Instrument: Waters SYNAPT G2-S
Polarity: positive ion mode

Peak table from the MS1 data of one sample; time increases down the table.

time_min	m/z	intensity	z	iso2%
11.84	150.090	2.6e2	-	-
11.84	224.028	1.9e2	-	-
11.84	205.134	1.7e2	-	-
11.90	207.111	3.3e2	-	-
11.90	375.213	2.4e2	-	-
11.90	309.163	2.1e2	-	-
11.90	373.117	1.4e2	-	-
11.90	302.075	1.3e2	-	-
11.90	243.083	1.2e2	-	-
11.98	469.323	6.1e2	-	-
11.98	361.143	3.0e2	-	-
11.98	285.126	2.1e2	-	-
11.98	221.075	2.0e2	-	-
11.98	237.168	1.8e2	-	-
11.98	327.175	1.8e2	-	-
11.98	332.209	1.7e2	-	-
11.98	165.138	1.6e2	-	-
11.98	316.179	1.5e2	-	-
11.98	232.165	1.5e2	-	-
11.98	178.136	1.0e2	-	-
12.03	144.080	4.4e2	-	-
12.03	229.104	3.5e2	-	-
12.03	199.093	3.4e2	-	-
12.03	179.116	2.4e2	-	-
12.03	329.207	1.7e2	-	-
12.03	154.098	1.5e2	-	-
12.03	121.089	1.4e2	-	-
12.11	830.716	8.7e2	-	-
12.11	280.193	2.8e2	-	-
12.11	271.116	2.3e2	-	-
12.11	193.108	2.0e2	-	-
12.11	181.110	1.9e2	-	-
12.11	283.223	1.9e2	-	-
12.11	168.112	1.7e2	-	-
12.11	661.500	1.6e2	-	-
12.17	187.096	2.6e2	-	-
12.17	295.151	2.3e2	-	-
12.17	255.157	1.5e2	-	-
12.25	291.190	2.7e2	-	-
12.25	294.173	2.1e2	-	-
